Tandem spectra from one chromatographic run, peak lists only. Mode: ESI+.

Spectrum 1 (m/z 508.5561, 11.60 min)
132.9606 54; 150.1207 68; 158.9732 100; 159.0373 49; 197.9697 55; 226.9586 55; 238.9436 81; 242.9223 53; 243.2854 49; 257.2694 55; 257.2949 59; 278.1709 51; 327.0346 37; 333.1960 45; 353.1913 47; 369.1588 42; 394.2697 42; 437.2201 47; 441.2241 49; 441.3630 58; 470.3459 44; 506.5158 41

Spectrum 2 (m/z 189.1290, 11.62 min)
106.0645 13; 108.9076 16; 119.0765 14; 134.0964 63; 134.1611 5; 135.0927 16; 144.0770 9; 146.0824 21; 148.1157 17; 149.1198 100; 150.1215 24; 159.0874 10; 160.0931 14; 162.1291 19; 174.1165 12; 175.1258 16

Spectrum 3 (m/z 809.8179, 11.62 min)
134.0954 18; 150.1275 100; 158.9627 42; 226.9479 54; 265.9608 46; 333.9390 20; 336.9260 33; 362.9201 41; 401.9287 33; 404.9081 32; 430.9037 33; 469.9240 21; 472.8917 24; 498.8972 26; 538.2615 17; 540.8894 15; 580.0240 15; 624.8373 18; 632.4078 16; 634.8575 16; 647.5821 19; 797.8182 19

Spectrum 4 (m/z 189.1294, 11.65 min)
107.0617 16; 108.9074 10; 115.0531 11; 117.0706 12; 133.0740 11; 134.0944 100; 135.1006 11; 146.0893 13; 148.1144 12; 149.1196 57; 150.1216 16; 160.1080 7; 161.1132 13; 173.1119 10; 174.1330 14; 175.1271 13

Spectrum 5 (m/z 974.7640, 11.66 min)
158.9635 26; 182.8860 18; 216.9191 24; 218.9227 16; 226.9499 82; 296.9894 14; 362.9289 55; 430.9109 78; 431.9163 38; 469.9225 14; 498.8999 63; 566.8865 100; 567.8820 24; 568.8724 14; 634.8701 31; 635.8990 15; 702.8641 36; 761.8256 14; 770.8469 15; 838.4951 14; 838.8231 23; 869.6976 14

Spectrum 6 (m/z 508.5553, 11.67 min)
106.0675 37; 159.9664 40; 177.0844 32; 197.1210 34; 200.9422 32; 204.0631 45; 205.0109 36; 209.0254 33; 226.9506 100; 242.9522 42; 284.3377 30; 285.3487 51; 346.2384 28; 361.2663 33; 373.1186 30; 384.8849 27; 393.1869 33; 460.2870 44; 501.9528 33; 506.3095 28; 506.3722 29; 506.5648 32

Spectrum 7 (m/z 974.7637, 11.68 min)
106.9485 19; 226.9523 57; 265.9591 18; 294.9413 17; 362.9260 59; 420.8931 12; 430.9133 57; 431.0162 15; 432.9147 12; 434.8714 12; 473.9042 12; 498.9005 100; 520.5864 13; 566.8954 82; 567.9001 12; 634.8756 54; 638.8657 12; 649.5389 13; 702.8633 31; 703.8455 24; 770.8151 24; 770.8588 18

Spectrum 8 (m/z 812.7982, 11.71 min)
120.9834 8; 150.1278 100; 151.1349 17; 226.9467 35; 242.9311 10; 265.9591 9; 277.1457 8; 351.1669 8; 362.9234 12; 401.9393 8; 431.9307 8; 437.8906 9; 472.8956 15; 537.9102 20; 540.8973 9; 605.9042 9; 673.9001 8; 676.8663 8; 702.8547 8; 718.8417 8; 745.8500 8; 770.8588 9

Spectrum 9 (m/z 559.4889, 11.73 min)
130.9892 37; 158.9628 30; 201.9599 43; 216.9250 37; 218.9137 30; 218.9737 31; 226.9530 100; 285.0642 40; 288.1504 33; 328.3535 27; 329.0030 37; 332.2055 31; 352.9016 51; 384.2151 28; 420.8689 31; 463.2526 30; 499.3587 28; 543.3129 43; 550.2842 31; 556.3466 33; 557.5085 39; 557.5443 29

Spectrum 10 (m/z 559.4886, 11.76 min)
135.0195 36; 158.9641 100; 200.9516 44; 216.9231 70; 218.9149 30; 226.9507 75; 237.0646 38; 239.7318 34; 277.1399 45; 287.1953 36; 287.8905 39; 291.1889 32; 341.9945 34; 357.1605 34; 373.0051 38; 410.1515 42; 420.1999 42; 420.8978 38; 421.9028 35; 430.9234 41; 434.8861 36; 517.4606 38

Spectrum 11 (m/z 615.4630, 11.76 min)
197.9779 41; 218.9209 44; 226.9345 43; 226.9564 100; 249.1626 36; 257.2472 48; 269.9611 36; 293.1381 38; 313.2771 63; 336.1166 37; 351.1978 33; 393.2954 41; 406.9294 49; 414.2770 44; 415.2619 36; 423.1219 33; 472.9193 48; 499.4214 34; 513.3716 40; 520.9114 42; 613.3538 34; 613.5685 44

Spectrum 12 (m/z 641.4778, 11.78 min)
132.1077 25; 158.9602 35; 164.1163 23; 200.9486 20; 226.9483 100; 227.9549 23; 228.9580 35; 264.2753 24; 304.2333 25; 332.9242 19; 337.2777 19; 338.2726 30; 339.2923 23; 360.2528 22; 361.2795 23; 362.2899 23; 362.9249 21; 363.9168 23; 375.9434 19; 610.3456 23; 639.4724 24; 639.5781 21

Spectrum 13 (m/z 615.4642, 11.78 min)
158.9653 63; 200.9657 59; 216.9171 86; 218.9190 86; 226.9516 100; 243.9345 76; 263.2378 73; 265.9636 71; 271.9855 67; 335.2668 60; 336.9493 73; 338.2762 86; 341.0124 68; 345.1964 75; 360.2548 81; 388.8558 71; 396.8950 81; 462.8673 73; 500.9166 70; 572.5452 62; 612.9197 67; 613.5851 67

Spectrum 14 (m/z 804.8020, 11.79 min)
158.9654 17; 226.9494 100; 227.9519 17; 265.9701 17; 294.9379 18; 362.9242 28; 365.9280 21; 413.7220 18; 423.9162 21; 430.9168 49; 431.9193 15; 432.9339 22; 448.9046 20; 474.9641 20; 498.9124 25; 520.2891 18; 568.8796 16; 634.8484 18; 634.8886 36; 667.5339 18; 702.8568 15; 736.8513 15

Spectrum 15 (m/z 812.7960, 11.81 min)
150.1275 100; 150.1543 9; 151.1277 11; 158.9539 10; 200.9501 12; 226.9542 35; 294.9328 8; 304.2470 9; 336.9290 12; 362.9323 41; 363.9280 8; 430.9059 19; 472.9102 15; 500.9119 10; 537.9142 29; 540.9026 14; 605.9199 20; 608.8676 16; 678.9040 9; 702.8674 10; 743.6735 11; 788.8538 8

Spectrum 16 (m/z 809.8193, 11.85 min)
134.1027 24; 150.1277 100; 158.9669 18; 226.9498 60; 265.9703 34; 336.9339 24; 362.9256 31; 401.1640 20; 401.8539 18; 404.9188 26; 430.9095 27; 447.9177 19; 469.9337 37; 472.9015 38; 537.8891 16; 568.8976 16; 608.8853 16; 647.5642 19; 651.8558 21; 763.8230 16; 798.8001 21; 800.7869 18

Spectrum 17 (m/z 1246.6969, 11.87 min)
226.9501 100; 229.0913 15; 430.9088 17; 431.9179 19; 556.8566 19; 621.2231 14; 702.8541 16; 773.5991 15; 840.8372 14; 906.8379 19; 907.8016 13; 913.1125 15; 974.2839 14; 975.3464 19; 975.8175 13; 1008.7112 14; 1042.8217 26; 1073.8804 16; 1079.3134 18; 1110.8136 15; 1111.8405 14; 1144.7427 14

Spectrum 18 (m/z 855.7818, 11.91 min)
150.1245 11; 226.9512 100; 227.9480 22; 243.9442 17; 265.9594 19; 269.1659 11; 294.9353 19; 310.9190 11; 319.2279 14; 362.9257 40; 379.9048 11; 430.9197 26; 446.8926 14; 447.9072 16; 448.9140 15; 498.8930 17; 566.8997 12; 582.8684 13; 634.8712 13; 650.8537 12; 668.9512 13; 854.1680 11

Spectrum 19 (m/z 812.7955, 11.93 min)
94.0666 14; 134.0958 14; 150.1266 100; 151.1336 22; 158.9613 23; 226.9517 47; 336.9191 13; 362.9230 38; 401.9381 14; 469.9211 23; 472.9007 28; 498.9178 15; 506.9425 17; 537.9152 15; 540.8874 32; 540.9282 14; 545.3274 14; 573.8594 14; 608.8700 16; 609.8875 14; 809.6884 14; 810.6501 15

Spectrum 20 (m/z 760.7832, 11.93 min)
158.9613 23; 218.9292 12; 226.9522 100; 294.9413 16; 336.9202 19; 352.9018 26; 353.9152 15; 404.9114 19; 405.9204 14; 420.8805 32; 430.9171 23; 432.9228 14; 434.8852 22; 472.8897 20; 488.8736 21; 494.5710 12; 520.6106 12; 532.6263 13; 566.8773 12; 576.9194 15; 685.8540 13; 758.8425 13

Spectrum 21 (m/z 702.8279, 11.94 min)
129.9913 2; 150.1227 2; 158.9648 13; 161.2026 2; 195.9669 2; 226.9517 100; 226.9915 3; 227.9567 4; 248.8988 2; 266.9547 3; 294.9369 13; 296.9909 3; 311.9323 2; 362.9261 27; 363.9391 3; 364.9254 4; 430.9170 24; 431.9309 2; 432.9194 3; 490.8701 3; 496.8895 3; 639.5936 2

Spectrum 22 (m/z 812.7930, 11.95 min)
150.1300 100; 200.9514 10; 226.9480 42; 242.9220 18; 265.9588 16; 336.9309 18; 362.9648 10; 401.9310 14; 404.9142 10; 406.9563 16; 430.9091 14; 452.3015 10; 469.9174 16; 472.9022 12; 498.9066 17; 513.0651 12; 537.9102 21; 540.8978 21; 541.8943 10; 605.9059 15; 608.8873 26; 770.8537 20

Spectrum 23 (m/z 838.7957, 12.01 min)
158.9649 20; 216.9214 9; 226.9512 77; 294.9397 16; 321.2093 6; 342.2594 6; 362.9297 62; 363.9294 13; 364.9503 6; 378.9941 7; 390.2778 5; 393.2873 6; 430.9147 100; 431.9141 7; 441.0959 6; 498.9029 27; 499.8951 13; 566.8951 16; 634.8713 14; 634.9136 8; 668.8664 6; 702.8895 8

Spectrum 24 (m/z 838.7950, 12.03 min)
158.9580 9; 226.9521 80; 227.9501 6; 294.9382 7; 336.9261 9; 362.9275 81; 363.9346 7; 377.2516 7; 404.9273 7; 430.9125 100; 431.9155 7; 432.9198 13; 498.9086 41; 499.9144 6; 500.9109 6; 502.8726 6; 566.8865 16; 568.9066 5; 634.8882 7; 655.5952 6; 702.8461 6; 728.8113 8

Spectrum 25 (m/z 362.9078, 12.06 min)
90.9769 54; 92.9828 27; 123.0452 23; 158.9633 100; 176.9705 28; 193.0792 17; 226.9538 83; 227.8157 9; 230.0563 38; 231.0623 16; 232.0496 23; 232.0829 19; 240.0574 22; 242.0627 20; 344.2268 17; 361.1642 17; 361.2549 23

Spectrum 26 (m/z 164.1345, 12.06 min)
91.0528 8; 92.0487 7; 92.8639 6; 94.0779 5; 104.0460 15; 106.0687 7; 107.0744 7; 108.0815 7; 118.0655 6; 119.0732 8; 120.0813 25; 121.0916 6; 122.0955 6; 127.0374 6; 134.0965 79; 135.1033 100; 136.1074 12; 146.0943 6; 148.0783 6; 148.1129 35; 149.1193 25; 150.1195 7

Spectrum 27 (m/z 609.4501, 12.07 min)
133.9779 4; 200.9515 28; 221.0746 4; 226.9492 10; 252.9833 5; 265.9630 3; 268.9432 3; 270.9710 7; 282.3158 3; 294.9347 4; 310.9333 4; 315.9542 4; 327.2264 100; 327.2664 5; 328.2273 23; 329.2339 7; 335.1815 4; 336.9253 3; 337.9234 4; 373.4146 3; 478.5339 3; 606.3865 5

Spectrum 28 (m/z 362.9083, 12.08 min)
90.9780 32; 130.0018 6; 150.1413 13; 158.9622 100; 159.9634 16; 160.9693 12; 177.0894 18; 215.1006 16; 226.9471 18; 230.0524 18; 232.0614 11; 233.1815 14; 235.8727 11; 240.0569 15; 335.1411 9; 361.1978 12; 362.9094 6

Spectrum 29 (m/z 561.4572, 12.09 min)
109.1017 43; 153.1212 52; 158.9704 43; 165.0857 42; 200.9476 52; 218.9195 100; 226.9474 76; 247.2359 58; 280.9947 58; 291.2585 44; 294.9450 49; 357.1432 37; 362.9208 58; 422.8532 62; 432.2562 54; 475.2738 37; 494.1442 41; 503.3264 47; 559.3733 82; 559.5137 69; 559.5750 60; 559.7803 52

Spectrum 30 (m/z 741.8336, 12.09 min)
129.9836 12; 158.9581 12; 183.0930 15; 200.9526 35; 226.9474 46; 227.9536 13; 265.9624 43; 294.9435 14; 327.2225 36; 333.9435 12; 336.9285 14; 363.9262 13; 401.9410 22; 402.9182 13; 404.9230 29; 430.9192 15; 472.8957 21; 498.9070 17; 609.4771 100; 610.4847 19; 620.5027 13; 738.6202 13

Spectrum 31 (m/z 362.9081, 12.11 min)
90.9767 42; 136.1146 15; 150.1290 16; 158.9642 100; 159.9734 5; 160.0867 6; 176.9782 12; 184.2068 18; 199.9979 16; 214.0325 13; 226.9465 40; 227.0260 18; 228.0407 12; 230.0546 27; 231.0650 11; 232.0614 14; 240.0546 14; 241.0602 9; 248.8438 6; 275.1373 10; 279.1927 14; 282.2838 12

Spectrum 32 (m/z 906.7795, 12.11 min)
158.9642 17; 226.9519 78; 245.0938 13; 294.9336 39; 329.2358 14; 362.9227 91; 362.9965 15; 368.9586 13; 420.8828 14; 430.8214 13; 430.9128 100; 430.9949 18; 431.9205 21; 433.9997 14; 498.8969 58; 499.8992 14; 566.3917 13; 566.8873 51; 584.8937 15; 634.8809 33; 636.9648 13; 838.8453 14

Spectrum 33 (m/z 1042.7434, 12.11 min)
90.9805 15; 226.9523 50; 294.9415 26; 362.9234 33; 362.9708 13; 404.9340 14; 430.9127 48; 432.9254 16; 498.9038 54; 566.8915 28; 567.8782 14; 568.9711 13; 634.8720 100; 635.8765 27; 702.8609 44; 742.8611 16; 770.8403 20; 770.8792 22; 771.8588 13; 773.8187 14; 838.8641 23; 957.7601 14

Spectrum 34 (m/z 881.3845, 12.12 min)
216.9158 20; 226.9483 60; 265.9620 19; 274.3324 25; 335.9539 17; 336.9050 18; 336.9359 17; 362.9284 30; 401.9362 20; 430.9137 49; 475.0046 19; 500.9181 20; 515.8998 31; 608.2591 19; 609.4774 100; 610.4880 41; 651.8834 23; 678.4729 24; 680.4725 18; 702.8892 17; 745.4395 27; 746.4626 29

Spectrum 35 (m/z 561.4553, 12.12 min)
158.9615 54; 195.1724 44; 218.9165 34; 226.9488 34; 247.2390 44; 249.1547 30; 250.1074 41; 265.2502 35; 279.2193 43; 287.1969 31; 291.0207 29; 293.1430 44; 305.2510 32; 306.2447 33; 355.1600 29; 366.9125 35; 427.1241 29; 490.4789 38; 557.3203 30; 558.5848 37; 559.2529 34; 559.5156 100

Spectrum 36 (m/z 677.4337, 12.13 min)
129.9882 8; 197.9739 7; 200.9523 48; 201.9532 13; 226.9498 42; 235.0573 10; 265.9598 18; 266.9620 7; 268.9272 7; 294.9279 7; 310.9049 8; 327.2292 42; 328.2293 17; 336.9258 54; 362.9246 9; 364.9292 8; 404.9199 23; 469.8703 11; 609.4813 100; 609.5853 10; 610.4813 37; 611.4910 10

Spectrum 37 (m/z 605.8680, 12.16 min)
90.9730 12; 129.9909 13; 158.9680 15; 198.9750 10; 200.9518 61; 221.9759 13; 226.9528 34; 265.9604 22; 267.9719 11; 282.3275 14; 301.9174 11; 327.2251 100; 328.8932 10; 331.8594 13; 336.9161 18; 345.1984 11; 349.2517 13; 365.2717 13; 366.8938 13; 498.4273 10; 603.3417 11; 603.4958 11

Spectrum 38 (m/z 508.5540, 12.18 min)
129.9881 61; 158.9657 88; 226.2559 82; 226.9522 91; 239.9705 72; 255.9288 46; 256.2967 61; 270.9344 37; 272.2562 54; 295.1156 46; 306.9379 73; 333.8559 52; 370.2210 82; 371.1598 49; 389.2183 58; 437.2269 54; 475.2776 63; 477.2712 100; 504.5232 49; 505.3550 43; 505.5340 51; 506.1114 90

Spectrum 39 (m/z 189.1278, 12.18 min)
106.0652 17; 132.0776 19; 134.0951 100; 135.1015 26; 145.0830 16; 148.1143 12; 149.1203 51; 150.1269 20; 173.1052 16; 174.1191 31; 175.8309 5; 180.0759 16

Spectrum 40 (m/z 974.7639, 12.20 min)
158.9635 19; 226.9505 56; 227.9531 14; 294.9363 17; 362.9275 52; 430.9112 100; 432.9257 19; 433.9242 12; 498.9024 51; 499.9078 24; 566.8892 49; 567.9186 13; 570.8895 11; 608.8884 12; 634.8696 33; 677.4789 19; 702.8599 32; 704.8678 12; 745.4296 15; 770.8386 18; 770.9078 13; 838.8458 13

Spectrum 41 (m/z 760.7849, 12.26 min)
90.9782 19; 158.9649 17; 200.9564 16; 216.9183 22; 218.9203 24; 226.9485 100; 227.9535 17; 244.9650 18; 256.9604 17; 284.9136 16; 294.9311 18; 336.9229 19; 352.8966 29; 362.9294 23; 404.9052 20; 420.8762 22; 440.0887 17; 472.8955 17; 502.8702 19; 504.8968 16; 595.8629 17; 737.8110 19

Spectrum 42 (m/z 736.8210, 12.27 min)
197.9782 14; 216.9291 14; 226.9472 100; 294.9345 15; 362.9185 87; 363.9161 14; 377.2518 14; 401.9294 14; 430.9126 87; 431.9043 14; 432.9213 17; 447.8918 15; 472.9011 14; 498.8916 22; 531.8585 15; 566.8833 17; 568.8843 17; 625.1125 16; 634.8607 36; 635.8773 17; 696.7933 16; 702.8601 16

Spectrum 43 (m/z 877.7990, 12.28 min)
158.9614 21; 174.9338 19; 200.9547 22; 226.9480 38; 227.9521 19; 265.9571 43; 270.9710 21; 281.9277 24; 311.2573 29; 333.9508 26; 336.9192 26; 338.9422 19; 371.1806 23; 401.9387 52; 403.2151 19; 430.9028 100; 456.1383 22; 472.8886 29; 605.8840 23; 609.4989 19; 635.9014 19; 789.8788 23

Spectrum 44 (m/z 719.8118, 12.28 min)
107.9648 17; 155.1016 19; 226.9487 100; 242.9192 30; 243.9356 16; 244.9832 16; 265.9550 17; 294.9342 16; 295.9350 18; 308.8428 19; 336.9253 17; 362.9228 16; 379.9102 17; 398.2274 18; 430.9131 19; 438.1778 16; 453.3543 16; 458.9565 16; 473.9178 16; 475.3139 16; 522.6186 17; 533.8614 19

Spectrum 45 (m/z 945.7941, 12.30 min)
200.9687 16; 226.9613 100; 243.9482 13; 265.9727 12; 294.9424 13; 349.2277 15; 362.9372 36; 430.9366 20; 432.9645 13; 469.9478 25; 472.9297 13; 473.7710 12; 498.9273 13; 540.9271 21; 566.9091 23; 608.9057 39; 609.5070 13; 634.8962 17; 676.8840 16; 744.8820 12; 830.9050 14; 907.8826 13

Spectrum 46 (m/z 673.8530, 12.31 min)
121.0049 11; 130.0025 13; 133.0175 12; 138.0875 15; 150.1475 14; 158.9870 25; 200.9824 14; 222.0109 11; 226.9856 100; 266.0052 48; 268.0055 11; 268.9969 11; 309.0876 11; 334.0048 12; 336.9785 54; 337.0529 15; 361.3473 11; 362.9797 18; 404.9773 20; 446.9783 23; 609.5861 13; 653.5508 13

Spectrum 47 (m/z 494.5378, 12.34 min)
90.9848 55; 129.9979 56; 135.0173 71; 158.9792 100; 175.1753 41; 226.9838 68; 227.0150 65; 243.2982 71; 244.1060 58; 247.1316 59; 279.1768 65; 282.3516 89; 289.9298 39; 324.2604 71; 349.9299 71; 358.2439 82; 380.1386 62; 407.3048 67; 422.3104 79; 427.2697 82; 429.3622 65; 492.3374 53

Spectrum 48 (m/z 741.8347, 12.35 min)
135.0150 18; 158.9796 32; 200.9716 49; 207.1245 17; 226.9759 100; 243.9692 18; 265.9912 81; 272.0040 16; 336.9619 84; 362.9687 33; 371.2545 17; 381.3270 19; 404.9589 64; 430.9622 36; 446.9546 18; 488.9164 18; 498.9598 27; 540.9506 20; 641.2211 18; 684.6812 16; 700.7098 16; 739.7756 28

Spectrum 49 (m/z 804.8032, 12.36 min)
90.9767 14; 158.9614 25; 200.9531 14; 226.9496 100; 226.9990 13; 235.1823 14; 242.9301 37; 265.9652 14; 294.9355 50; 362.9242 42; 364.9235 17; 393.9087 16; 430.9119 50; 449.9017 15; 498.9047 25; 566.8979 15; 584.8503 15; 598.8472 15; 634.8632 20; 666.5737 14; 702.8566 22; 770.8772 21

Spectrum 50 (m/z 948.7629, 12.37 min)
158.9649 14; 226.9503 100; 265.9522 26; 283.1136 16; 294.9378 13; 362.9278 31; 378.9065 20; 430.9094 32; 447.9115 22; 469.9309 14; 540.8854 39; 566.8929 14; 608.8829 13; 648.5608 16; 676.8615 33; 702.8785 15; 719.8425 14; 741.8550 22; 770.8483 15; 812.8577 29; 872.8564 14; 914.8307 15

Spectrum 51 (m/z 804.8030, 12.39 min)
158.9594 24; 216.9190 16; 226.9505 100; 228.9585 13; 294.9337 18; 302.9834 14; 362.9275 17; 363.9508 17; 430.9184 39; 431.9296 23; 467.2083 16; 473.8954 14; 498.9069 13; 500.9008 13; 558.8629 14; 566.8895 17; 668.8630 14; 702.8761 30; 745.1255 14; 770.8303 13; 802.6269 15; 802.7396 18

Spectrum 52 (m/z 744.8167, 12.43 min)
150.1303 21; 158.9713 21; 226.9538 100; 242.9295 19; 265.9626 18; 284.9977 18; 336.9265 47; 362.9310 35; 401.9382 24; 404.9164 55; 406.9702 19; 430.9112 27; 447.9026 18; 469.9168 39; 472.9054 64; 473.8995 31; 474.9510 30; 537.9078 28; 540.9190 21; 541.9189 21; 556.8691 19; 651.8980 20

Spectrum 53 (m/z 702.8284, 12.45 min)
158.9658 14; 226.9521 100; 227.0708 2; 227.9587 7; 228.9783 2; 265.1503 2; 287.1960 2; 294.9396 8; 313.9644 3; 316.9300 2; 334.9216 2; 362.9276 41; 363.9274 4; 430.9160 10; 432.9283 2; 447.9112 2; 498.9133 4; 500.8778 3; 518.8705 2; 552.5103 2; 566.8961 4; 634.8775 2

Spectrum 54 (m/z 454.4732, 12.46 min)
156.9883 42; 162.9512 54; 175.0364 49; 200.9492 47; 202.2208 40; 207.0033 44; 227.2589 45; 254.2879 49; 255.2926 45; 258.2798 73; 267.8013 53; 277.1338 55; 282.3181 41; 305.1686 44; 311.3673 43; 317.1922 42; 338.3833 40; 351.9710 60; 379.1811 54; 436.4921 100; 437.4950 89; 438.4927 49

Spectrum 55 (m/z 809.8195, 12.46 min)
129.9870 18; 150.1273 100; 226.9514 92; 265.9648 46; 294.9486 36; 333.9398 27; 336.9300 23; 362.9324 49; 401.9410 33; 404.9146 48; 405.1297 19; 430.9064 32; 469.2703 17; 469.9358 21; 470.9265 20; 472.9096 22; 498.9100 35; 540.8846 17; 570.8520 17; 582.8645 25; 609.4969 21; 719.8809 18

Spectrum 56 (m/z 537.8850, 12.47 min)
129.9895 45; 158.9651 20; 162.9435 16; 197.9765 24; 200.9530 100; 224.2031 14; 226.9498 21; 263.0480 13; 265.9655 25; 282.3117 14; 283.3204 16; 284.2893 16; 299.3007 19; 309.1238 15; 336.1684 14; 336.9266 15; 351.1836 14; 353.1144 15; 366.9004 13; 371.1631 14; 492.5544 14; 534.5978 13

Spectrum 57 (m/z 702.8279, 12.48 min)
158.9641 15; 164.9246 3; 226.9510 100; 227.9554 6; 228.9563 9; 244.9537 2; 265.9686 3; 286.2701 2; 294.9367 16; 295.9370 5; 362.9243 33; 363.9206 3; 364.9329 2; 367.8949 3; 423.8687 2; 430.9155 8; 430.9908 3; 437.9766 3; 627.6418 3; 632.5225 2; 634.8821 3; 700.5801 3

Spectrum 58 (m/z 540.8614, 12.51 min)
119.0941 12; 129.9873 30; 130.9832 15; 135.0989 21; 146.1005 15; 158.9678 27; 200.9496 100; 200.9945 17; 226.9482 28; 232.0633 14; 246.8999 13; 254.2767 18; 282.3025 13; 298.9077 12; 302.2511 14; 339.1479 12; 375.9354 12; 378.9086 15; 430.0142 17; 475.3797 13; 492.5475 15; 538.2950 17

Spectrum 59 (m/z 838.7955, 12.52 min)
158.9611 21; 226.9511 82; 227.9542 6; 228.9521 11; 294.9380 36; 296.9853 7; 311.9265 6; 362.9258 76; 363.9229 10; 367.0609 6; 430.9126 100; 431.9128 14; 432.9208 6; 469.9387 8; 498.9032 32; 499.9027 12; 566.8870 18; 634.8658 14; 634.9218 7; 695.5161 6; 698.6109 5; 701.2329 6

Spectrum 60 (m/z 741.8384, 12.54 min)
183.0875 16; 200.9500 53; 226.9488 68; 227.9504 24; 260.1679 15; 265.9597 85; 266.9624 17; 266.9852 19; 268.9627 15; 294.9370 27; 336.9255 100; 362.9222 35; 368.8628 16; 378.9018 18; 401.9322 24; 402.9431 19; 404.9140 82; 430.9092 26; 434.9245 20; 439.9526 16; 469.1582 21; 469.9085 21

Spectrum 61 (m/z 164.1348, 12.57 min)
91.0560 7; 105.0680 9; 108.0787 8; 119.0724 7; 120.0803 16; 121.0865 10; 122.0925 7; 124.0752 7; 134.0955 97; 134.1706 6; 135.0680 11; 135.1031 100; 136.0513 3; 136.1079 26; 137.1025 9; 143.9913 7; 145.0840 7; 148.1136 7; 149.1161 39; 150.1112 8; 160.1060 7; 162.1243 6

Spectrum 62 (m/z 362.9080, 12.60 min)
90.9746 14; 90.9879 8; 158.9622 100; 193.0813 13; 194.0254 15; 226.9505 35; 230.0583 26; 231.0585 19; 232.0479 16; 235.2887 10; 240.0530 17; 242.0588 10; 245.0591 13; 266.0589 9; 305.1723 13; 318.1608 11; 320.1055 22; 321.1888 12; 347.2452 15; 348.2992 7; 359.2290 7; 361.2612 10

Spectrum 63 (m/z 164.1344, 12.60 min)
92.0560 7; 100.8650 8; 106.0773 5; 107.0737 13; 108.0790 7; 117.0552 6; 118.0478 7; 119.0684 9; 120.0785 26; 121.0834 7; 122.0951 9; 134.0959 75; 134.1433 3; 135.1032 100; 136.1060 16; 137.1286 4; 140.8709 4; 147.0997 7; 148.1124 18; 149.0748 8; 149.1163 19; 150.1263 5
